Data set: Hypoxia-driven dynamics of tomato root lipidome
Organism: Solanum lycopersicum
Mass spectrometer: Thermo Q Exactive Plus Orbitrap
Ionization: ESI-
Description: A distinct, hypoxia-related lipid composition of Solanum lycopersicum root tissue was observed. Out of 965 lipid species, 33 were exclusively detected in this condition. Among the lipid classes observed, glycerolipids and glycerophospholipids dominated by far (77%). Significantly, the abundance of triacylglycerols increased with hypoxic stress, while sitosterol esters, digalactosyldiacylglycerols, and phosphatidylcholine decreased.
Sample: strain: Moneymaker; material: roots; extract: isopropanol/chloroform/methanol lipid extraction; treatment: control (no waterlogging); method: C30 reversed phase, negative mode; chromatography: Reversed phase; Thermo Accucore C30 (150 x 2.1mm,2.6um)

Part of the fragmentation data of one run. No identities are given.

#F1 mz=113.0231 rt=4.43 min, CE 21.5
1) 68.9942	100

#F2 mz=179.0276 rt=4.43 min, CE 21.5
1) 179.0275	100
2) 162.0246	6
3) 146.0475	14
4) 134.9867	21
5) 134.8738	15
6) 131.0599	3
7) 115.9194	4
8) 100.9322	2
9) 89.0229	4
10) 59.0122	3

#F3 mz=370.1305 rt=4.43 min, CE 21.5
1) 370.1306	100
2) 325.1324	9
3) 314.0687	3
4) 313.0613	4
5) 138.0547	2
6) 113.9245	2
7) 99.9242	8
8) 97.9297	4

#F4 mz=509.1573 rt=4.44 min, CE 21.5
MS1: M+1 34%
1) 262.9599	5
2) 246.9899	5
3) 246.9637	100
4) 163.0325	4
5) 115.9193	26
6) 103.9009	2
7) 100.9321	10
8) 92.0529	2

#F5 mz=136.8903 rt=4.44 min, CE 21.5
1) 136.8906	100
2) 93.0331	24
3) 67.0825	1

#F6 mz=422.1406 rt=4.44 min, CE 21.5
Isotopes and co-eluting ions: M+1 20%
1) 379.1347	17
2) 377.1422	100
3) 341.2187	15
4) 164.0349	20
5) 163.0327	84
6) 144.9223	33
7) 137.9599	15
8) 115.9189	42
9) 100.9317	37
10) 99.9242	70

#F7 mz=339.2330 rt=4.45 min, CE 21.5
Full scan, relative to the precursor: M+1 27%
1) 339.2329	100
2) 163.1114	4

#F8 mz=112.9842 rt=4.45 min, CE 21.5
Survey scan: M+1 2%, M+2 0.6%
1) 112.9842	9
2) 70.8572	1
3) 68.9942	100

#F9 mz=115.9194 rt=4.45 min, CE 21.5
1) 115.9193	100
2) 99.9244	11
3) 70.8953	2

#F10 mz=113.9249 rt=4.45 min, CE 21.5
1) 113.9249	100
2) 97.9299	11
3) 86.0427	1
4) 69.9976	22
5) 68.9942	24

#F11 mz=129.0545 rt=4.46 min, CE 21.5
1) 129.0545	40
2) 101.0230	35
3) 99.9245	100
4) 85.0281	76
5) 84.9835	41

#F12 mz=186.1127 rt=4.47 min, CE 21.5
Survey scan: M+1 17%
1) 186.1126	100
2) 181.9611	2
3) 158.8920	10
4) 142.8966	8
5) 142.0943	3
6) 125.0960	56
7) 110.1290	2
8) 108.8695	2
9) 95.0597	3

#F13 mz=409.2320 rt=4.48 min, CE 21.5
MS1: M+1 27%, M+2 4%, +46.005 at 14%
1) 409.2317	4
2) 163.0325	100

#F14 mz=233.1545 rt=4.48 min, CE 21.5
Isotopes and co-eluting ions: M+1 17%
1) 233.1543	100
2) 205.0433	1
3) 188.9420	1
4) 163.0322	1
5) 159.0650	1
6) 153.8198	1
7) 129.0178	1
8) 110.8411	1
9) 83.0489	1
10) 79.9134	1

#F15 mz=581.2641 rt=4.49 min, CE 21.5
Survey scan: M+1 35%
1) 521.3418	3
2) 315.9439	2
3) 260.1023	2
4) 163.0323	7
5) 112.9842	100
6) 68.9942	13
7) 68.9629	48

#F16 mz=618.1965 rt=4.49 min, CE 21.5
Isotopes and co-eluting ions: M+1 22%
1) 511.4182	5
2) 381.0822	4
3) 261.9305	4
4) 165.9781	89
5) 164.0357	20
6) 163.0324	100
7) 112.9841	63
8) 68.9942	5
9) 67.0949	4
10) 67.0910	4

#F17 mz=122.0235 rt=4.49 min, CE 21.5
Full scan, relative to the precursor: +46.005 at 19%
1) 122.0234	100
2) 117.8620	7
3) 94.0284	42
4) 70.0521	66

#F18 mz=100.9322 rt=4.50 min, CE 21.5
1) 100.9321	100
2) 83.9291	1

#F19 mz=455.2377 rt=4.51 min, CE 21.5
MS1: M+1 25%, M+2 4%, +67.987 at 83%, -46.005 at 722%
1) 409.2321	23
2) 320.8510	2
3) 163.0325	100
4) 156.8733	1
5) 119.9496	1
6) 116.9199	1
7) 115.9196	2
8) 112.9841	2
9) 106.0107	1
10) 69.0801	30

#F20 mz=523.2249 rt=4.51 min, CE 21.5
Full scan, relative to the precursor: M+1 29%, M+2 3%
1) 112.9842	100
2) 68.9942	10

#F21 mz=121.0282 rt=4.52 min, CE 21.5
1) 121.0282	100
2) 94.0285	3
3) 54.9750	2

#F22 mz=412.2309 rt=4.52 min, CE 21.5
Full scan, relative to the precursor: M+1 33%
1) 412.2357	7
2) 274.2567	2
3) 213.2049	2
4) 166.0319	42
5) 165.0281	100
6) 164.0360	19
7) 163.0323	14
8) 84.0854	2

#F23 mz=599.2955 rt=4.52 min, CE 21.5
1) 599.2951	100
2) 337.0567	3
3) 325.2178	6
4) 266.7971	2
5) 163.0322	9
6) 158.9740	11
7) 131.0603	4
8) 115.9191	3
9) 100.9321	3

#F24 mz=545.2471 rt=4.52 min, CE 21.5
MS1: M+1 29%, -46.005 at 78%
1) 517.5634	5
2) 499.2422	100
3) 227.8236	7
4) 204.1976	5
5) 163.0529	4
6) 163.0321	24

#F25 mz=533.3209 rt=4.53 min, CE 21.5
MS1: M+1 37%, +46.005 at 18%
1) 533.3214	2
2) 163.0325	100

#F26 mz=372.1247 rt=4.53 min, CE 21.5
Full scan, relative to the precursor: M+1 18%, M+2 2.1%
1) 372.1296	6
2) 327.1272	100
3) 163.0325	3
4) 144.9223	47
5) 116.9275	4
6) 115.9194	38
7) 100.9323	19
8) 99.9243	59
9) 70.9680	5
10) 70.9638	2

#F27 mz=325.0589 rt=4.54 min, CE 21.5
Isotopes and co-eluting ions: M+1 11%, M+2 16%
1) 325.0589	100
2) 307.2232	3
3) 183.8095	1
4) 176.8646	2
5) 163.0322	17
6) 162.0247	31
7) 155.1453	2
8) 114.9322	2
9) 71.0006	7
10) 55.9880	1

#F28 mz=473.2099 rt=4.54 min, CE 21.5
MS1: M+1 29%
1) 413.9565	3
2) 259.9402	3
3) 166.9812	5
4) 165.9781	17
5) 163.0326	93
6) 112.9842	100
7) 71.0365	7
8) 71.0323	13
9) 68.9942	12
10) 61.9867	5

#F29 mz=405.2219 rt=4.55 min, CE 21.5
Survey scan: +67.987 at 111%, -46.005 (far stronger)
1) 401.8459	14
2) 359.2154	100
3) 167.8760	13
4) 78.9986	13

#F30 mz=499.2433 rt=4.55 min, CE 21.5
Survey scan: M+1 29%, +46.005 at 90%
1) 499.2424	100
2) 419.7443	1
3) 323.1221	4
4) 163.0325	18

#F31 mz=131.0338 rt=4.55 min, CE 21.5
1) 131.0337	21
2) 113.9248	100
3) 99.9244	32
4) 87.0436	43
5) 85.0644	14

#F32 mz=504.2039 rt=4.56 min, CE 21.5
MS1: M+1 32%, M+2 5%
1) 165.9781	100

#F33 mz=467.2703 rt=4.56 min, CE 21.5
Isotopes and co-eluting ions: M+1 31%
1) 467.2704	100
2) 146.0475	12
3) 51.9200	6
4) 51.9173	1

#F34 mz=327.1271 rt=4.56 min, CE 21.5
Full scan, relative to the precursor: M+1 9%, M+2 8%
1) 327.1271	100
2) 315.1278	1
3) 283.1367	2
4) 162.0252	1
5) 116.9272	12
6) 115.9194	2
7) 100.9323	1
8) 99.9249	1
9) 75.0072	1

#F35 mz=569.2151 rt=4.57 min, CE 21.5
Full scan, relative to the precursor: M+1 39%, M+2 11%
1) 533.3187	14
2) 509.3436	37
3) 508.3403	4
4) 284.2680	9
5) 283.2651	4
6) 163.0325	66
7) 158.9744	100
8) 115.9193	47
9) 100.9322	17
10) 70.8801	9

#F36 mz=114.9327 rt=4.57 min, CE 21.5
1) 114.9327	100
2) 99.9243	94
3) 97.9298	10
4) 68.9942	12

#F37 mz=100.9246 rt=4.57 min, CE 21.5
1) 100.9624	1
2) 100.9321	100
3) 100.9246	30
4) 100.8986	1
5) 99.9243	35

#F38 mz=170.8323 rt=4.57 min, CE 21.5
1) 170.8323	100
2) 127.1118	2
3) 127.0751	17
4) 109.0643	2
5) 69.0740	1

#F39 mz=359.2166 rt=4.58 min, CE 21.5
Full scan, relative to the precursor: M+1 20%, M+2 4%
1) 359.2163	100
2) 331.2215	23
3) 325.2279	1
4) 297.2341	1
5) 163.0325	40
6) 162.0242	4
7) 159.0554	1
8) 147.0552	6
9) 69.0047	2
10) 69.0005	2

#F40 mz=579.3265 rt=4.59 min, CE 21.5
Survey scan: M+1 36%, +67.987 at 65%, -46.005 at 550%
1) 533.3208	11
2) 165.0282	2
3) 164.0355	2
4) 163.0325	100
5) 123.0236	1
6) 68.9398	32
7) 52.9347	1

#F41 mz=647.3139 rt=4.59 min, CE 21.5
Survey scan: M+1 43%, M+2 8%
1) 163.0326	1
2) 112.9842	100
3) 68.9942	12

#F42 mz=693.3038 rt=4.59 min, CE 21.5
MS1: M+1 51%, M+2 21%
1) 163.0325	2
2) 158.9744	100
3) 115.9193	46
4) 100.9321	20

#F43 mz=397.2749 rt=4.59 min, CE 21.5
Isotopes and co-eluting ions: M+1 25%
1) 397.2749	100
2) 369.2370	1
3) 221.1545	1
4) 206.1160	1
5) 163.1126	1
6) 163.0323	7
7) 61.0254	1

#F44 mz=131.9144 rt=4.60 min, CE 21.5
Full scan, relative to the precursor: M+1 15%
1) 115.9194	100
2) 100.9321	6
3) 99.9243	7

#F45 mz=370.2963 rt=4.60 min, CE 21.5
1) 370.2958	40
2) 325.1324	100
3) 314.0632	16
4) 313.0612	42
5) 163.0325	21
6) 142.9277	41
7) 113.9250	60
8) 98.9376	31
9) 97.9298	51
10) 70.9581	14

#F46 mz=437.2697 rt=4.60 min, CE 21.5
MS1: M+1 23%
1) 437.2697	100
2) 388.8698	1
3) 370.9541	1
4) 353.2129	1
5) 112.9842	4
6) 89.9949	1

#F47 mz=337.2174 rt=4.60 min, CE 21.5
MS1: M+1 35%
1) 337.2177	100
2) 246.8243	9
3) 184.0345	1
4) 163.0322	1
5) 159.1359	1
6) 131.1027	1
7) 78.0818	1
8) 77.8845	1
9) 75.0072	2

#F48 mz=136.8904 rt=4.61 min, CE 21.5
1) 136.8905	100
2) 93.0332	18
3) 70.8959	8

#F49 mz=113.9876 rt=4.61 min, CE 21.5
1) 113.9876	17
2) 107.9887	3
3) 97.9298	38
4) 89.8693	3
5) 87.9945	4
6) 69.9976	91
7) 68.9943	100

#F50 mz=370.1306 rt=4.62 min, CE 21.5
1) 370.1307	100
2) 325.1323	11
3) 313.0615	4
4) 220.0412	2
5) 171.2217	2
6) 142.9281	4
7) 113.9246	5
8) 97.9299	7
9) 91.0896	2
10) 91.0380	2

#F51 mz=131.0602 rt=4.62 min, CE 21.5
1) 131.0603	100
2) 113.9249	37
3) 99.9242	14
4) 98.9377	3
5) 98.1315	2
6) 87.0438	10
7) 85.0647	4

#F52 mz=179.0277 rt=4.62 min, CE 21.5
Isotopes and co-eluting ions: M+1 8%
1) 179.0276	100
2) 162.8878	3
3) 162.0245	7
4) 150.9528	4
5) 146.0474	11
6) 134.9869	18
7) 134.8742	17
8) 131.0603	2
9) 115.9194	7
10) 59.0122	2

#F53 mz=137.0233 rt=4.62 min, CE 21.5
1) 137.0234	94
2) 108.0204	9
3) 93.0331	100
4) 93.0127	6
5) 53.0002	6

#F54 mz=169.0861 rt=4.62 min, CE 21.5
1) 169.0863	35
2) 125.0959	100
3) 125.0595	7
4) 97.0644	4
5) 72.0465	4
6) 71.0487	5

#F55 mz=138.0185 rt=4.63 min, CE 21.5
1) 138.0184	100
2) 112.8679	4
3) 111.0073	6
4) 108.0200	9
5) 75.8817	4

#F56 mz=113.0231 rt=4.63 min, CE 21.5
1) 69.2363	3
2) 68.9942	100

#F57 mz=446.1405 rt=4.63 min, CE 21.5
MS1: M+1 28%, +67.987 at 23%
1) 401.1430	100
2) 223.1307	6
3) 163.0322	9
4) 144.9225	42
5) 115.9194	26
6) 100.9321	10
7) 99.9243	55

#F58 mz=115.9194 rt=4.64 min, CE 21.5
1) 115.9194	100
2) 99.9244	11
3) 70.9137	2

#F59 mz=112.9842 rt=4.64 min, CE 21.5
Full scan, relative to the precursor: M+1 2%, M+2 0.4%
1) 112.9842	10
2) 68.9943	100

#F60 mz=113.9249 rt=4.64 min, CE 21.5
1) 113.9249	100
2) 97.9299	11
3) 69.9976	28
4) 68.9943	32
5) 60.0901	1
